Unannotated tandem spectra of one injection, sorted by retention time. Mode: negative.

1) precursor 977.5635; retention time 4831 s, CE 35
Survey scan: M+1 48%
462.7797 0.34
476.0164 0.09
476.7323 0.25
477.4633 0.76
500.2217 0.54
501.3902 1.00
575.2925 0.08
586.4832 0.14
596.1726 0.28
648.3754 0.11
748.7075 0.55
760.4890 0.16
769.5701 0.31
945.9277 0.42
960.0857 0.22
961.1144 0.26

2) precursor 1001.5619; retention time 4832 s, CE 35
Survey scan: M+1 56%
304.2573 0.09
441.3899 0.19
476.3724 1.00
477.2287 0.47
478.3286 0.28
500.2946 0.90
501.4274 0.69
502.5167 0.08
534.2242 0.32
697.5831 0.22
737.6862 0.09
846.5659 0.16

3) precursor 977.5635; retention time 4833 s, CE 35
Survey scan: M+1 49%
392.2772 0.10
460.4394 0.39
476.1973 0.52
500.4935 1.00
501.4266 0.18
791.0593 0.22
854.5145 0.85
877.2004 0.11
919.6591 0.06
931.5887 0.33
934.7596 0.50
947.6154 0.21
949.4753 0.63

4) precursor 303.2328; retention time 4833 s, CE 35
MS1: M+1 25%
205.2022 0.15
259.2753 1.00
285.3359 0.16

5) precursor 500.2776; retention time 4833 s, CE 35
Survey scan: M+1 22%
214.1125 0.03
260.2880 0.09
277.2731 0.10
303.3076 0.41
304.2734 1.00
305.2712 0.31

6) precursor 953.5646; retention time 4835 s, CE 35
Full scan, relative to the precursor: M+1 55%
279.1430 0.03
298.2892 0.03
369.3124 0.06
422.3112 0.04
452.1215 0.04
476.3452 1.00
506.2672 0.03
560.6307 0.09
561.3849 0.02
800.5334 0.06
833.3867 0.26
868.3384 0.09
891.4129 0.02
906.5323 0.07
917.1731 0.03

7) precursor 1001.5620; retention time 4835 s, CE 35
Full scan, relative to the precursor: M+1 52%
476.4445 0.09
477.3127 0.72
500.4618 0.44
501.0665 0.84
502.4145 0.20
556.6301 0.93
608.9921 0.35
698.2352 1.00
742.0494 0.29
879.7792 0.78
911.1562 0.44
940.2750 0.69
951.3528 0.19
987.6626 0.27

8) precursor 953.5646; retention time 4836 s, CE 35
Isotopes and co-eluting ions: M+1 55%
369.0887 0.64
476.2291 0.91
477.3520 0.78
500.4534 0.76
526.3965 0.56
545.1674 0.41
821.3260 0.77
856.7192 0.23
892.4915 0.11
908.3441 0.25
911.7592 0.19
914.0964 0.38
918.2621 0.89
935.8005 1.00

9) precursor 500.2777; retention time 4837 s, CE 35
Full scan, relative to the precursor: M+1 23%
196.0820 0.03
214.0461 0.03
259.2729 0.09
303.3782 1.00

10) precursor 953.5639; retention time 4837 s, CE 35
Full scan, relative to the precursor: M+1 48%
279.1969 0.17
451.2800 0.02
476.3779 1.00
500.3886 0.04
560.5532 0.13
644.4902 0.38
844.0061 0.04
869.9070 0.03
879.2403 0.09
906.7296 0.30
907.3661 0.14

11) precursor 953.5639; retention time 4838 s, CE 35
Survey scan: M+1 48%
476.2565 1.00
477.3441 0.25
645.1672 0.40
687.3438 0.10
710.0847 0.08
900.6868 0.02
908.5574 0.11
910.4153 0.06
936.5397 0.16

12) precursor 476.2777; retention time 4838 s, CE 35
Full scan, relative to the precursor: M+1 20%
196.0341 0.02
279.3468 0.50
280.2908 1.00
281.2838 0.35

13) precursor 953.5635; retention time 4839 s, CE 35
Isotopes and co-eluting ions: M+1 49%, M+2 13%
279.0226 0.05
476.3074 1.00
546.4572 0.03
560.2516 0.03
644.3824 0.04
645.4694 0.02
894.5600 0.03
906.6409 0.17
907.6216 0.07
917.4856 0.04

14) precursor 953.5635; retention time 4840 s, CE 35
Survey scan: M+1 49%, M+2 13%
279.2888 0.26
476.2855 0.52
477.3005 1.00
562.4710 0.08
623.8091 0.08
850.6895 0.18
875.7963 0.09
890.6087 0.07
908.6382 0.48
927.3731 0.19
935.8055 0.05
936.6382 0.20
938.9938 0.07

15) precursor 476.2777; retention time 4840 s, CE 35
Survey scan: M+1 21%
279.3203 0.51
280.2966 1.00
281.2700 0.43

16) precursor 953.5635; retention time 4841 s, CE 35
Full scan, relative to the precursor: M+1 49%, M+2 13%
279.3281 0.08
345.3339 0.48
366.2921 0.13
433.4839 0.22
476.4620 1.00
477.3063 0.53
478.4029 0.57
624.5232 0.37
625.2816 0.19
648.5284 0.09
655.4599 0.16
727.4516 0.18
905.5734 0.17
909.1121 0.70
909.7880 0.23
937.5544 0.09

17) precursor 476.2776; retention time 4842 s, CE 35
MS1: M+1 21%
279.3312 0.39
280.2963 1.00

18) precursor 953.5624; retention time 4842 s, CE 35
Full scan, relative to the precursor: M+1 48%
279.7479 0.24
476.1797 0.82
477.1702 0.17
492.3906 0.27
527.4871 0.18
563.4208 0.08
597.5320 0.44
625.2957 0.18
739.6662 0.36
834.4820 0.63
859.4174 0.68
875.4965 0.65
895.5197 0.17
896.4019 0.20
909.6537 1.00

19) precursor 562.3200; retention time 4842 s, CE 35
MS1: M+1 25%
476.4614 0.04
502.4205 1.00

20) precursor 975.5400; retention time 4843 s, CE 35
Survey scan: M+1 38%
279.2736 0.14
476.3256 1.00
914.5257 0.02

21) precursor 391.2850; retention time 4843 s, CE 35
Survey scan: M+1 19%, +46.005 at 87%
289.0223 0.03
347.4171 0.03
354.8979 0.02
373.3208 1.00
374.1851 0.05
376.2111 0.05

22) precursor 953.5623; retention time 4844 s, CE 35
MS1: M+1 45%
445.3892 0.15
451.1373 0.05
477.2557 1.00
478.2328 0.11
625.3564 0.08
666.2930 0.28
698.6592 0.07
724.6172 0.25
854.5396 0.04
859.6035 0.32

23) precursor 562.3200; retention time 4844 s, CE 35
476.4611 0.04
502.3478 1.00

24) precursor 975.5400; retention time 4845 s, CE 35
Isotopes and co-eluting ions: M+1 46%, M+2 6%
279.3313 0.17
476.3176 1.00
914.5200 0.05

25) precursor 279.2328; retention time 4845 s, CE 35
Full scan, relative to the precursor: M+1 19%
235.9102 0.07
236.9003 0.06
243.8267 0.38
253.2032 0.03
259.1555 0.05
261.1931 1.00
262.3065 0.62
264.9377 0.07

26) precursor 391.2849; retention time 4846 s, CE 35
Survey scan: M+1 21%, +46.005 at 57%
331.7973 0.05
355.1341 0.06
373.4528 1.00
376.2846 0.04

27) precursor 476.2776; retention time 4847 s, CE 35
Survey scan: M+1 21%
279.2458 1.00

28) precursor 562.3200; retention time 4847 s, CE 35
476.4504 0.04
502.3374 1.00

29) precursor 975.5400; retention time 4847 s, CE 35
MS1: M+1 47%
279.3004 0.18
476.3636 1.00
938.8755 0.02

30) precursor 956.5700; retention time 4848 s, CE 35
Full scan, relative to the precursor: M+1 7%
564.2347 1.00
625.4737 0.40
786.6812 0.82
813.6030 0.12
824.5582 0.34
860.6866 0.26
910.3683 0.13

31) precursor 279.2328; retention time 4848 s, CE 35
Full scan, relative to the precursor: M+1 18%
182.2131 0.03
195.9681 0.03
214.0678 0.02
218.2183 0.02
235.9496 0.09
236.9494 0.02
243.1772 0.04
243.9916 0.35
260.1554 0.07
261.2309 1.00
262.1458 0.58
265.0406 0.05

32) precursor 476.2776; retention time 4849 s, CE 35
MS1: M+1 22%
279.2722 1.00

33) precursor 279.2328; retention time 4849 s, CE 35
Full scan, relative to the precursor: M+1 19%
141.1523 0.02
169.1782 0.04
218.2043 0.02
235.9546 0.06
236.9485 0.04
238.1797 0.03
243.8650 0.58
251.1187 0.02
259.3213 0.07
262.2264 1.00
263.1237 0.04
265.1265 0.08

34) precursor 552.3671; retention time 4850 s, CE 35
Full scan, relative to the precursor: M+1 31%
456.2335 0.04
476.3872 0.03
492.3996 1.00
502.4289 0.06
516.0505 0.04

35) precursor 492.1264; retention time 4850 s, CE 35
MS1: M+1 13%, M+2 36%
224.0747 0.09
403.4036 0.06
454.2080 0.45
455.2742 0.25
456.2265 1.00

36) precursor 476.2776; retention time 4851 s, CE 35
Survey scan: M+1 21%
279.2469 1.00

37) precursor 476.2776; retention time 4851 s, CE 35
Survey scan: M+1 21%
279.2530 1.00
280.2389 0.32

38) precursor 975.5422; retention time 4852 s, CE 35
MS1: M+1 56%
279.0688 0.14
280.2636 0.19
300.3123 0.08
476.3369 1.00
477.3946 0.62
478.4056 0.54
500.3540 0.04
607.1027 0.03
670.6900 0.02
697.4193 0.06
756.5457 0.07
931.6006 0.08
959.4857 0.03

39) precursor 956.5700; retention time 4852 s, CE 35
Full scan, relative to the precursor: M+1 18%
490.4457 1.00
572.1639 0.39
685.4001 0.79
805.9853 0.70
816.6861 0.96
845.8123 0.29
856.4153 0.83
860.7121 0.73
881.8820 0.30
895.5086 0.58
923.8983 0.93
938.1060 0.53

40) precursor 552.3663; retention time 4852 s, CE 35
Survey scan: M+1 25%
456.3323 0.04
476.4149 0.04
492.4059 1.00
502.3535 0.08
516.0524 0.02

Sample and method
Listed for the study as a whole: food metagenome, blank sample
Instrument: LTQ-FT (Thermo Fisher Scientific)
Sample: food: Pork sausage Vienna; organism: food metagenome
Data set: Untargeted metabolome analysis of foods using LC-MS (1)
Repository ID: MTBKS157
